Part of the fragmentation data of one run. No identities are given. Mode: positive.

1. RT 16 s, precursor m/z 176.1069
#1 (70.0716,1000)
#2 (113.0756,390)
#3 (98.0658,197)
#4 (159.0824,131)
#5 (87.0495,102)
#6 (86.0669,101)
#7 (116.0758,99)
#8 (130.0983,81)
#9 (114.0601,69)
#10 (161.0336,52)
#11 (84.0862,47)
#12 (112.0829,43)

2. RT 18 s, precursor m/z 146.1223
#1 (84.0868,1000)
#2 (84.0505,484)
#3 (100.1176,353)
#4 (85.0934,117)
#5 (87.0492,100)
#6 (102.0966,65)
#7 (86.1013,51)
#8 (146.1216,40)

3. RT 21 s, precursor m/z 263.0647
#1 (218.9875,1000)
#2 (122.0763,787)
#3 (190.9934,734)
#4 (162.9978,502)
#5 (147.0183,405)
#6 (173.0343,378)
#7 (144.0527,285)
#8 (129.0090,273)
#9 (155.0233,264)
#10 (119.0239,262)
#11 (200.9769,260)
#12 (172.9831,224)
#13 (131.0234,222)
#14 (98.9812,203)
#15 (101.0133,183)
#16 (161.0338,173)
#17 (182.9677,167)
#18 (143.0240,150)
#19 (154.9742,145)
#20 (116.9926,138)
#21 (185.0330,136)
#22 (219.9886,132)

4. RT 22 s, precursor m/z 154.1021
#1 (95.0659,1000)
#2 (107.0061,349)
#3 (88.9957,338)
#4 (125.0170,183)
#5 (105.0071,169)
#6 (87.9999,138)
#7 (106.0099,134)
#8 (86.9984,126)
#9 (130.0228,105)
#10 (70.9865,89)
#11 (124.0183,82)
#12 (110.0396,77)
#13 (102.0283,71)
#14 (119.0398,68)
#15 (84.0159,64)
#16 (129.0245,59)
#17 (148.0320,56)
#18 (147.0362,54)
#19 (123.0201,53)
#20 (98.9919,52)
#21 (110.0762,48)
#22 (68.9898,47)

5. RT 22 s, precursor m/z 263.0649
#1 (122.0763,1000)
#2 (190.9931,651)
#3 (218.9869,626)
#4 (147.0182,551)
#5 (173.0336,446)
#6 (162.9980,426)
#7 (129.0087,413)
#8 (155.0248,401)
#9 (144.0525,399)
#10 (101.0143,292)
#11 (119.0237,271)
#12 (131.0224,238)
#13 (154.9727,230)
#14 (143.0246,222)
#15 (144.9877,213)
#16 (200.9777,212)
#17 (98.9809,197)
#18 (113.0134,197)
#19 (185.0348,182)
#20 (145.0385,179)
#21 (172.9837,170)
#22 (161.0350,162)

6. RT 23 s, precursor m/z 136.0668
#1 (119.0404,1000)
#2 (136.0667,468)
#3 (93.0509,191)
#4 (92.0305,155)
#5 (110.0399,135)
#6 (121.0439,72)
#7 (94.0468,68)
#8 (91.0601,68)
#9 (109.0551,61)
#10 (120.0418,59)
#11 (82.0464,52)

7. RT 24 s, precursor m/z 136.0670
#1 (119.0403,1000)
#2 (136.0664,557)
#3 (93.0501,195)
#4 (110.0401,160)
#5 (92.0296,135)
#6 (94.0461,123)
#7 (121.0444,110)
#8 (120.0416,59)
#9 (109.0566,56)

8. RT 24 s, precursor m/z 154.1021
#1 (95.0659,1000)
#2 (88.9967,166)
#3 (130.0221,142)
#4 (110.0412,141)
#5 (105.0082,130)
#6 (86.9986,91)
#7 (112.0917,88)
#8 (107.0066,74)
#9 (125.0163,70)
#10 (106.0111,69)
#11 (110.0756,65)
#12 (87.9990,61)
#13 (70.9865,59)
#14 (83.0652,52)
#15 (136.0205,52)
#16 (96.0687,51)
#17 (102.0950,50)
#18 (148.0335,50)
#19 (149.0337,49)
#20 (68.0557,48)
#21 (146.0339,47)
#22 (131.0223,46)

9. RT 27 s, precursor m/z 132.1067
#1 (86.1027,1000)
#2 (84.0873,189)
#3 (70.0728,154)
#4 (87.1037,69)
#5 (69.0755,66)
#6 (122.0919,53)

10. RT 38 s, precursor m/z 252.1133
#1 (136.0672,1000)
#2 (234.9559,219)
#3 (84.0868,124)
#4 (137.0504,81)
#5 (161.0746,75)
#6 (129.1074,70)
#7 (148.0688,69)
#8 (86.1021,64)
#9 (120.0858,62)
#10 (216.9449,53)
#11 (232.0892,51)
#12 (137.0683,50)
#13 (141.1080,45)
#14 (149.0729,44)
#15 (84.0518,41)

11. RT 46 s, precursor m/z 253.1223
#1 (234.9552,1000)
#2 (136.0670,836)
#3 (137.0507,678)
#4 (120.0869,306)
#5 (216.9456,250)
#6 (149.0734,239)
#7 (144.0500,233)
#8 (165.0605,229)
#9 (118.0703,217)
#10 (123.0484,216)
#11 (163.0555,205)
#12 (84.0859,192)
#13 (130.0905,150)
#14 (193.0669,145)
#15 (119.0558,138)
#16 (161.0753,123)
#17 (129.1088,120)
#18 (119.0401,117)
#19 (213.9262,107)
#20 (141.1057,97)
#21 (174.9905,95)
#22 (110.0781,94)

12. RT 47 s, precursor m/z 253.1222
#1 (234.9553,1000)
#2 (137.0505,691)
#3 (136.0675,597)
#4 (120.0861,321)
#5 (216.9440,264)
#6 (165.0591,198)
#7 (161.0762,197)
#8 (198.9337,189)
#9 (84.0863,157)
#10 (149.0752,149)
#11 (118.0693,139)
#12 (144.0479,132)
#13 (175.1241,117)
#14 (84.0508,111)
#15 (123.0498,101)
#16 (193.0631,88)
#17 (236.9525,81)
#18 (130.0889,77)
#19 (110.0745,74)
#20 (163.0496,66)
#21 (119.0492,64)
#22 (147.1161,63)

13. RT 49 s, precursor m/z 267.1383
#1 (120.0865,1000)
#2 (120.0485,418)
#3 (136.0661,304)
#4 (152.0604,289)
#5 (137.1107,123)
#6 (103.0603,109)
#7 (123.0490,106)
#8 (84.0880,100)
#9 (234.9577,98)
#10 (121.0878,97)
#11 (137.0548,94)
#12 (136.0425,83)
#13 (92.0541,80)
#14 (110.0758,78)
#15 (248.9722,73)
#16 (129.1077,68)
#17 (147.0476,68)
#18 (150.0591,68)
#19 (252.9599,63)
#20 (98.9825,62)
#21 (122.0808,61)
#22 (162.0616,61)

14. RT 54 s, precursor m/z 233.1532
#1 (216.9433,1000)
#2 (198.9348,906)
#3 (86.1019,525)
#4 (74.0668,372)
#5 (201.9257,321)
#6 (84.0876,312)
#7 (110.0753,293)
#8 (132.0165,284)
#9 (231.1272,278)
#10 (130.0714,227)
#11 (204.9533,227)
#12 (84.0484,222)
#13 (132.1087,222)
#14 (203.9464,219)
#15 (230.9353,216)

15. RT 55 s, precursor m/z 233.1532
#1 (74.0656,1000)
#2 (86.1030,879)
#3 (216.9450,859)
#4 (198.9387,520)
#5 (130.0699,460)
#6 (132.1067,453)
#7 (84.0860,408)
#8 (174.9901,306)
#9 (148.9487,281)
#10 (120.0882,254)
#11 (168.9312,232)
#12 (128.1119,225)
#13 (187.1484,221)
#14 (132.0853,194)
#15 (136.0766,194)
#16 (132.0140,190)
#17 (149.0181,188)
#18 (200.9484,181)
#19 (98.9806,172)

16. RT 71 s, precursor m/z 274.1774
#1 (234.9557,1000)
#2 (252.9649,190)
#3 (198.9350,126)
#4 (216.9447,117)
#5 (84.0874,82)
#6 (130.0918,59)
#7 (86.1034,43)
#8 (158.9347,42)

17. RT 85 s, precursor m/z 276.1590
#1 (234.9550,1000)
#2 (252.9658,232)
#3 (216.9447,181)
#4 (235.9552,139)
#5 (198.9328,123)
#6 (236.9551,74)
#7 (132.1076,56)
#8 (136.0836,55)
#9 (169.9370,50)
#10 (86.1015,42)
#11 (175.1232,40)

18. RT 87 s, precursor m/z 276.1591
#1 (234.9556,1000)
#2 (252.9648,244)
#3 (216.9448,216)
#4 (198.9362,163)
#5 (235.9509,89)
#6 (143.1235,65)
#7 (236.9540,58)
#8 (132.1047,51)
#9 (213.9239,51)
#10 (248.9414,51)
#11 (136.0816,47)

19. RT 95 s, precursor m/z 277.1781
#1 (234.9559,1000)
#2 (252.9652,247)
#3 (216.9447,213)
#4 (100.0817,201)
#5 (118.0913,188)
#6 (235.9540,149)
#7 (198.9366,148)
#8 (136.0812,77)
#9 (217.9435,74)
#10 (84.0862,60)
#11 (236.9559,52)
#12 (213.9305,49)
#13 (212.9248,46)

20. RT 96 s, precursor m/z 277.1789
#1 (234.9554,1000)
#2 (252.9666,249)
#3 (100.0811,201)
#4 (216.9446,198)
#5 (118.0918,189)
#6 (235.9564,145)
#7 (136.0801,130)
#8 (198.9329,129)
#9 (236.9510,83)
#10 (82.0706,53)
#11 (84.0882,50)
#12 (203.9427,42)
#13 (253.9653,42)

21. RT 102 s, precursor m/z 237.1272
#1 (234.9560,1000)
#2 (120.0852,521)
#3 (216.9458,203)
#4 (167.9208,90)
#5 (198.9335,84)
#6 (203.9392,79)
#7 (204.9508,78)
#8 (186.9369,78)
#9 (169.9363,75)
#10 (218.9452,73)
#11 (185.9305,71)
#12 (183.9145,68)
#13 (95.0671,58)
#14 (84.0866,57)
#15 (201.9287,50)
#16 (110.0765,48)
#17 (166.0876,42)
#18 (180.9233,40)

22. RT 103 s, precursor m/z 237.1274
#1 (234.9556,1000)
#2 (120.0858,399)
#3 (198.9337,161)
#4 (216.9456,137)
#5 (169.9370,91)
#6 (203.9434,88)
#7 (166.0924,79)
#8 (183.9178,73)
#9 (186.9435,67)
#10 (84.0899,57)
#11 (168.9802,54)
#12 (103.0606,53)
#13 (185.9294,48)
#14 (200.9330,47)
#15 (204.9508,47)
#16 (174.9903,45)
#17 (129.1038,44)
#18 (189.0077,44)

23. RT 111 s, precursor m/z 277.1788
#1 (234.9562,1000)
#2 (252.9647,273)
#3 (216.9454,241)
#4 (235.9546,181)
#5 (198.9338,151)
#6 (136.0814,104)
#7 (236.9525,102)
#8 (118.0915,80)
#9 (100.0824,77)
#10 (119.0564,63)

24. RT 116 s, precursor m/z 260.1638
#1 (234.9548,1000)
#2 (252.9607,249)
#3 (248.9427,218)
#4 (132.1057,217)
#5 (143.1221,187)
#6 (236.9512,175)
#7 (254.9616,156)
#8 (230.9349,155)
#9 (216.9430,145)
#10 (198.9334,124)
#11 (86.1012,101)
#12 (120.0865,83)
#13 (212.9236,74)
#14 (84.0875,72)
#15 (235.9563,69)
#16 (129.1067,59)
#17 (84.0521,57)
#18 (189.1264,56)
#19 (213.9224,55)
#20 (244.9397,55)
#21 (136.0824,53)
#22 (253.9585,52)

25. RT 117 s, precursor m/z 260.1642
#1 (234.9551,1000)
#2 (132.1081,429)
#3 (252.9620,367)
#4 (216.9409,274)
#5 (86.1029,266)
#6 (143.1216,231)
#7 (198.9351,203)
#8 (248.9433,201)
#9 (236.9496,150)
#10 (235.9521,144)
#11 (120.0852,129)
#12 (194.9128,102)
#13 (244.9407,94)
#14 (189.1263,93)
#15 (230.9328,92)
#16 (103.0608,85)
#17 (254.9626,79)
#18 (130.0908,76)
#19 (146.0636,76)
#20 (212.9267,76)
#21 (149.0204,74)
#22 (131.0057,71)

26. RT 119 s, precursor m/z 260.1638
#1 (234.9543,1000)
#2 (252.9633,269)
#3 (86.1020,246)
#4 (132.1072,209)
#5 (236.9493,190)
#6 (216.9434,187)
#7 (143.1230,164)
#8 (248.9457,161)
#9 (230.9370,133)
#10 (212.9254,126)
#11 (254.9648,126)
#12 (194.9109,120)
#13 (120.0859,119)
#14 (198.9357,118)
#15 (244.9441,102)
#16 (235.9535,89)
#17 (129.1069,67)
#18 (189.1253,66)
#19 (249.9439,66)
#20 (233.0937,60)
#21 (131.0092,58)
#22 (170.9652,58)

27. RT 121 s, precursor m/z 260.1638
#1 (234.9541,1000)
#2 (252.9648,347)
#3 (132.1080,308)
#4 (143.1236,296)
#5 (212.9227,188)
#6 (236.9541,177)
#7 (216.9456,173)
#8 (86.1046,163)
#9 (198.9334,163)
#10 (230.9323,163)
#11 (120.0864,148)
#12 (84.0877,143)
#13 (248.9427,141)
#14 (253.9604,100)
#15 (244.9421,87)
#16 (136.0786,82)
#17 (194.9134,82)
#18 (235.9509,71)
#19 (200.9329,65)
#20 (254.9648,65)
#21 (142.9910,61)
#22 (149.0163,60)

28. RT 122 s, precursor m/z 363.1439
#1 (304.0955,1000)
#2 (260.1066,336)
#3 (278.1163,316)
#4 (305.0984,130)
#5 (86.0395,121)
#6 (150.0604,84)
#7 (279.1169,78)
#8 (232.1096,66)
#9 (337.2105,60)
#10 (110.0767,53)
#11 (113.0755,52)
#12 (336.9137,51)
#13 (306.0970,50)
#14 (111.0592,44)
#15 (338.9141,42)
#16 (276.1022,41)

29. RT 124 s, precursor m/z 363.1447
#1 (304.0963,1000)
#2 (278.1182,490)
#3 (260.1066,281)
#4 (305.0991,144)
#5 (338.9182,107)
#6 (232.1107,92)
#7 (150.0608,84)
#8 (167.1118,80)
#9 (113.0752,77)
#10 (205.1011,70)
#11 (111.0647,68)
#12 (86.0398,65)
#13 (144.0884,64)
#14 (132.0846,62)
#15 (120.0869,51)
#16 (184.1117,51)
#17 (320.8976,51)
#18 (168.1157,49)
#19 (156.0812,48)
#20 (170.0625,46)
#21 (319.1966,46)

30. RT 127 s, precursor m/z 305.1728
#1 (100.0810,1000)
#2 (263.9067,405)
#3 (146.0846,287)
#4 (137.1124,188)
#5 (221.1680,151)
#6 (259.1689,140)
#7 (245.8932,137)
#8 (132.1070,107)
#9 (126.0970,105)
#10 (84.0867,99)
#11 (86.1047,95)
#12 (264.2090,88)
#13 (281.9171,76)
#14 (227.8857,70)
#15 (215.1405,67)
#16 (260.9253,62)
#17 (264.9054,62)
#18 (262.1931,61)
#19 (265.9136,60)
#20 (84.0502,55)
#21 (101.0832,54)
#22 (72.0866,53)

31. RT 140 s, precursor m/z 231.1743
#1 (72.0873,1000)
#2 (116.0759,594)
#3 (86.1030,514)
#4 (70.0724,253)
#5 (132.1070,126)
#6 (200.9516,126)
#7 (212.9249,96)
#8 (84.0871,94)
#9 (185.0742,60)
#10 (201.0716,60)
#11 (216.9440,55)
#12 (187.1499,52)
#13 (198.9392,51)

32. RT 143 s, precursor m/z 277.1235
#1 (234.9550,1000)
#2 (252.9660,323)
#3 (216.9460,201)
#4 (198.9334,141)
#5 (186.0982,103)
#6 (107.0554,95)
#7 (235.9542,95)
#8 (236.9520,74)
#9 (146.0651,65)
#10 (144.0872,57)
#11 (213.9269,56)
#12 (245.0350,56)
#13 (158.1013,54)
#14 (253.9677,53)
#15 (132.0848,49)
#16 (168.0850,48)
#17 (201.0508,45)
#18 (130.0705,44)
#19 (134.9483,40)
#20 (217.9400,40)

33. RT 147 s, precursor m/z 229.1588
#1 (116.0759,1000)
#2 (86.1027,454)
#3 (72.0876,274)
#4 (84.0875,233)
#5 (70.0713,217)
#6 (149.0639,160)
#7 (123.0465,104)
#8 (130.0908,95)
#9 (185.9748,82)
#10 (107.0542,74)
#11 (174.9886,71)
#12 (129.1060,67)
#13 (194.1550,62)
#14 (118.0772,52)
#15 (135.0863,52)
#16 (183.0370,52)
#17 (175.9934,52)
#18 (210.0800,51)
#19 (163.0838,49)
#20 (103.0633,48)
#21 (136.9587,47)

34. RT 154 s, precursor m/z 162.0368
#1 (116.0548,1000)
#2 (144.0498,652)
#3 (134.0651,384)
#4 (89.0448,267)
#5 (133.0571,182)
#6 (146.0667,141)
#7 (143.0402,132)
#8 (91.0619,91)
#9 (106.0699,82)
#10 (107.0541,82)
#11 (128.0298,73)
#12 (104.0553,69)
#13 (133.9853,69)
#14 (92.0548,59)
#15 (137.0319,56)
#16 (145.0543,56)
#17 (117.0408,55)

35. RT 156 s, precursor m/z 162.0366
#1 (116.0546,1000)
#2 (144.0499,847)
#3 (89.0444,385)
#4 (134.0649,383)
#5 (145.0570,131)
#6 (117.0594,109)
#7 (133.0556,88)
#8 (146.0647,84)
#9 (107.0556,82)
#10 (106.0688,65)
#11 (143.0424,55)
#12 (91.0607,48)

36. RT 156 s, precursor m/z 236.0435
#1 (162.0594,1000)
#2 (144.0494,125)
#3 (220.0330,120)
#4 (134.0650,119)
#5 (210.0469,106)
#6 (163.0634,104)
#7 (202.0217,98)
#8 (228.0580,67)
#9 (192.0384,66)
#10 (218.0166,60)
#11 (164.0746,59)
#12 (116.0540,57)
#13 (208.0359,42)
#14 (146.0620,40)

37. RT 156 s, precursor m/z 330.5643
#1 (162.0598,1000)
#2 (282.0323,442)
#3 (264.0219,197)
#4 (208.0649,150)
#5 (238.0426,124)
#6 (256.0526,110)
#7 (163.0629,99)
#8 (220.0326,91)
#9 (246.0112,81)
#10 (300.0420,80)
#11 (202.0219,76)
#12 (254.0383,73)
#13 (210.0476,69)
#14 (236.0282,46)
#15 (228.0585,42)
#16 (283.0357,41)
#17 (144.0491,41)

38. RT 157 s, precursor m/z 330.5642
#1 (162.0598,1000)
#2 (282.0323,391)
#3 (264.0219,193)
#4 (208.0647,155)
#5 (238.0430,138)
#6 (256.0531,123)
#7 (163.0632,101)
#8 (220.0320,98)
#9 (246.0109,77)
#10 (202.0219,74)
#11 (210.0484,70)
#12 (254.0371,66)
#13 (300.0424,63)
#14 (228.0581,43)
#15 (144.0490,43)
#16 (283.0349,41)
#17 (192.0373,40)

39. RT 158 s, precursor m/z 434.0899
#1 (230.0463,1000)
#2 (162.0597,764)
#3 (282.0321,454)
#4 (208.0646,344)
#5 (264.0219,195)
#6 (246.0109,80)
#7 (163.0628,78)
#8 (300.0423,70)
#9 (190.0541,54)
#10 (283.0354,52)
#11 (231.0498,52)
#12 (209.0677,50)
#13 (256.0530,44)

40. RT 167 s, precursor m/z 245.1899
#1 (162.0603,1000)
#2 (86.1027,428)
#3 (155.1232,414)
#4 (210.0481,311)
#5 (238.0435,301)
#6 (84.0867,271)
#7 (228.0591,230)
#8 (202.0230,205)
#9 (192.0363,187)
#10 (220.0294,167)
#11 (209.0987,145)
#12 (194.0774,141)
#13 (144.0485,138)
#14 (236.0253,133)
#15 (165.0739,132)
#16 (112.1173,131)
#17 (218.0173,121)
#18 (237.0957,121)
#19 (181.0702,111)
#20 (116.0556,102)
#21 (121.0343,99)
#22 (134.0659,95)

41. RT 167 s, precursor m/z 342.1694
#1 (147.0603,1000)
#2 (120.0852,545)
#3 (121.0805,389)
#4 (162.0611,262)
#5 (110.0759,254)
#6 (70.0722,220)
#7 (282.0327,214)
#8 (178.0768,196)
#9 (129.1057,159)
#10 (86.1015,152)
#11 (166.0908,143)
#12 (300.0120,143)
#13 (84.0856,142)
#14 (322.1775,132)
#15 (131.0873,131)
#16 (130.0951,127)
#17 (221.0941,117)
#18 (147.0968,116)
#19 (163.0896,114)
#20 (264.0207,113)
#21 (136.0806,104)
#22 (179.0847,104)

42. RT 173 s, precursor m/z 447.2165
#1 (177.0593,1000)
#2 (145.0332,366)
#3 (178.0644,108)
#4 (175.0428,98)
#5 (86.1022,72)
#6 (136.0801,60)
#7 (311.0956,59)
#8 (201.1292,47)
#9 (162.0583,47)
#10 (149.0637,44)
#11 (185.1689,43)
#12 (84.0868,42)

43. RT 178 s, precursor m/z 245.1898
#1 (86.1022,1000)
#2 (69.0761,110)
#3 (103.0601,106)
#4 (87.1063,104)
#5 (162.0604,86)
#6 (84.0854,75)
#7 (187.1022,68)
#8 (238.0401,64)
#9 (140.0579,62)
#10 (132.1060,56)
#11 (146.0644,56)
#12 (127.0815,53)
#13 (130.0701,50)
#14 (220.0302,46)
#15 (107.0570,42)

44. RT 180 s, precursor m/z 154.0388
#1 (128.0543,1000)
#2 (146.0647,649)
#3 (129.0509,161)
#4 (130.0706,123)
#5 (145.0566,100)
#6 (117.0631,87)
#7 (147.0704,71)
#8 (116.0545,42)

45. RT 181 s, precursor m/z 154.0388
#1 (128.0545,1000)
#2 (146.0648,635)
#3 (129.0514,151)
#4 (130.0694,113)
#5 (145.0571,70)
#6 (132.0491,61)
#7 (117.0631,47)
#8 (147.0690,40)

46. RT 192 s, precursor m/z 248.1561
#1 (225.0953,1000)
#2 (155.1233,604)
#3 (112.1174,249)
#4 (210.0723,193)
#5 (113.0760,141)
#6 (131.0542,136)
#7 (226.0973,131)
#8 (91.0601,128)
#9 (84.0867,120)
#10 (107.0547,112)
#11 (119.0543,106)
#12 (120.0615,99)
#13 (103.0595,69)
#14 (179.0891,68)
#15 (129.1448,66)
#16 (182.0768,65)
#17 (197.0997,56)
#18 (104.0671,55)
#19 (207.0844,51)
#20 (154.0820,50)
#21 (211.0761,48)
#22 (229.2048,45)

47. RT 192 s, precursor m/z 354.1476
#1 (150.0603,1000)
#2 (152.0756,987)
#3 (130.0697,861)
#4 (163.0916,651)
#5 (120.0863,507)
#6 (136.0804,417)
#7 (281.1310,407)
#8 (164.0756,399)
#9 (275.1206,388)
#10 (225.0913,352)
#11 (267.1159,303)
#12 (279.1190,246)
#13 (249.1054,244)
#14 (134.0659,232)
#15 (207.0805,222)
#16 (293.1319,221)
#17 (146.0653,214)
#18 (263.1208,210)
#19 (292.1477,160)
#20 (86.1024,137)
#21 (84.0858,131)
#22 (181.1024,130)

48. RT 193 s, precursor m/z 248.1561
#1 (225.0951,1000)
#2 (155.1229,603)
#3 (112.1177,247)
#4 (84.0867,142)
#5 (107.0548,133)
#6 (210.0721,129)
#7 (131.0544,106)
#8 (226.0980,97)
#9 (91.0595,94)
#10 (113.0758,89)
#11 (120.0619,83)
#12 (119.0537,80)
#13 (182.0772,70)
#14 (207.0848,63)
#15 (103.0598,59)
#16 (129.1447,59)
#17 (179.0896,56)
#18 (197.0999,52)
#19 (156.1251,48)
#20 (211.0784,48)
#21 (178.0818,44)
#22 (104.0668,43)

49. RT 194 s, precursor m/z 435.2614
#1 (86.1030,1000)
#2 (185.1693,894)
#3 (227.1063,797)
#4 (204.1394,724)
#5 (199.1125,721)
#6 (318.1800,491)
#7 (129.1067,370)
#8 (329.1857,349)
#9 (178.0631,286)
#10 (177.0601,282)
#11 (70.0716,267)
#12 (301.1565,262)
#13 (215.1443,246)
#14 (147.1182,245)
#15 (84.0863,241)
#16 (130.0923,218)
#17 (340.1882,185)
#18 (431.2637,165)
#19 (329.6872,154)
#20 (136.0802,150)
#21 (228.1084,142)
#22 (145.0334,141)

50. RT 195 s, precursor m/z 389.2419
#1 (173.1331,1000)
#2 (86.1020,735)
#3 (129.1084,251)
#4 (319.1402,232)
#5 (201.1273,198)
#6 (189.1274,165)
#7 (239.0043,162)
#8 (136.0813,160)
#9 (120.0853,141)
#10 (197.1324,125)
#11 (220.9936,120)
#12 (110.0770,109)
#13 (121.0712,107)
#14 (132.1076,106)
#15 (215.1424,96)
#16 (130.0904,94)
#17 (188.0784,89)
#18 (285.1049,89)
#19 (174.1353,84)
#20 (247.1175,83)
#21 (171.1168,79)
#22 (143.1230,77)

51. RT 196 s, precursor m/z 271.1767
#1 (107.0548,1000)
#2 (155.1231,618)
#3 (150.0722,494)
#4 (191.0746,452)
#5 (112.1174,366)
#6 (163.0796,226)
#7 (84.0868,201)
#8 (165.0957,183)
#9 (121.0694,176)
#10 (113.0760,143)
#11 (135.0492,141)
#12 (206.1225,111)
#13 (108.0580,108)
#14 (148.0569,100)
#15 (149.0650,94)
#16 (229.2051,85)
#17 (134.0780,81)
#18 (156.1259,70)
#19 (151.0779,70)
#20 (211.0413,69)
#21 (201.1133,68)
#22 (119.0555,58)

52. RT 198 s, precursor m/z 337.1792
#1 (178.0911,1000)
#2 (132.0859,854)
#3 (105.0748,122)
#4 (133.0885,102)
#5 (120.0853,73)
#6 (179.0932,71)
#7 (86.1032,47)
#8 (175.0792,44)
#9 (138.0957,43)

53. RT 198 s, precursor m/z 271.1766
#1 (107.0543,1000)
#2 (155.1230,552)
#3 (150.0723,473)
#4 (112.1166,432)
#5 (191.0748,407)
#6 (165.0958,270)
#7 (84.0869,263)
#8 (163.0798,245)
#9 (121.0707,145)
#10 (107.0924,141)
#11 (269.1070,140)
#12 (206.1240,131)
#13 (135.0495,122)
#14 (110.0749,114)
#15 (108.0574,109)
#16 (201.1131,109)
#17 (91.0606,92)
#18 (103.0596,91)
#19 (146.0666,89)
#20 (151.0779,86)
#21 (133.0718,86)
#22 (133.1056,83)

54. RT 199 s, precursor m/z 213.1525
#1 (135.1219,1000)
#2 (93.0753,288)
#3 (107.0904,164)
#4 (79.0601,141)
#5 (91.0602,111)
#6 (133.1063,105)
#7 (136.1250,71)
#8 (105.0502,60)
#9 (83.0556,56)
#10 (149.1374,54)
#11 (97.0706,47)
#12 (105.0752,45)

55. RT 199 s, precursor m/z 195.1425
#1 (135.1218,1000)
#2 (93.0756,271)
#3 (79.0602,190)
#4 (107.0909,178)
#5 (91.0599,121)
#6 (105.0504,118)
#7 (107.0515,67)
#8 (136.1259,64)
#9 (133.1060,62)
#10 (135.0488,56)
#11 (95.0547,52)
#12 (81.0754,45)
#13 (105.0755,40)

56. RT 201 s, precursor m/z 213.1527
#1 (135.1216,1000)
#2 (93.0759,266)
#3 (107.0910,150)
#4 (79.0602,121)
#5 (91.0605,121)
#6 (133.1073,95)
#7 (81.0750,80)
#8 (95.0543,73)
#9 (84.9653,72)
#10 (136.1263,65)
#11 (105.0496,60)
#12 (151.1173,52)
#13 (177.1322,51)
#14 (109.0711,49)
#15 (97.0691,45)
#16 (83.0542,45)
#17 (107.0567,44)
#18 (149.1378,44)
#19 (105.0742,41)

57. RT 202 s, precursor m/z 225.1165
#1 (163.0625,1000)
#2 (162.0602,470)
#3 (119.0906,269)
#4 (145.0521,208)
#5 (91.0607,190)
#6 (135.0681,117)
#7 (144.0518,117)
#8 (174.9893,114)
#9 (137.1031,111)
#10 (134.0657,78)
#11 (117.0587,77)
#12 (176.9843,77)
#13 (184.9734,74)
#14 (164.0655,73)
#15 (93.0767,73)
#16 (156.9807,73)
#17 (133.1060,73)
#18 (116.0555,62)
#19 (105.0743,53)
#20 (149.0457,52)
#21 (84.0865,48)
#22 (146.0645,47)

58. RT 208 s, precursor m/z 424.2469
#1 (118.0919,1000)
#2 (100.0810,263)
#3 (231.1734,261)
#4 (120.0860,143)
#5 (128.0757,127)
#6 (86.1032,125)
#7 (235.1083,118)
#8 (136.0805,85)
#9 (159.0936,74)
#10 (259.1697,71)
#11 (119.0932,68)
#12 (129.1063,62)
#13 (72.0884,60)
#14 (84.0871,59)
#15 (215.1440,55)
#16 (424.2469,55)
#17 (421.2054,51)
#18 (145.1049,49)
#19 (147.1185,49)
#20 (110.0790,48)
#21 (232.1716,43)
#22 (137.0654,40)

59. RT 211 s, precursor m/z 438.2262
#1 (132.0708,1000)
#2 (245.1538,533)
#3 (206.1204,353)
#4 (86.1022,351)
#5 (147.0481,281)
#6 (86.0662,246)
#7 (120.0861,234)
#8 (187.1483,221)
#9 (201.0603,165)
#10 (277.1968,117)
#11 (155.0862,115)
#12 (142.0535,110)
#13 (226.1234,107)
#14 (323.0941,106)
#15 (256.0625,103)
#16 (294.2194,94)
#17 (112.0814,90)
#18 (166.0919,90)
#19 (204.1033,89)
#20 (227.1421,83)
#21 (305.1867,77)
#22 (110.0767,76)

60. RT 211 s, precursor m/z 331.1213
#1 (149.0643,1000)
#2 (152.0757,685)
#3 (123.0492,340)
#4 (161.0657,333)
#5 (170.0855,238)
#6 (259.1194,159)
#7 (283.1252,127)
#8 (150.0686,119)
#9 (173.1331,98)
#10 (121.0699,81)
#11 (153.0786,79)
#12 (124.0797,78)
#13 (110.0668,76)
#14 (280.0757,76)
#15 (165.0587,64)
#16 (313.1068,61)
#17 (301.1354,60)
#18 (295.1020,57)
#19 (249.0953,56)
#20 (137.0649,56)
#21 (240.1657,51)
#22 (180.0713,50)

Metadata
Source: Mus musculus
Mass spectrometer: impact
Method: LC-MS C18 positive ESI, maXis Impact
Health: Chagas disease (infected)
Extract: 50% methanol
Material: feces
Latitude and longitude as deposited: 32.84 N, 117.26 W
Time: day 90 post-infection
Treatment: Trypanosoma cruzi infection (CL+Luc)
Infection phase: post
Repository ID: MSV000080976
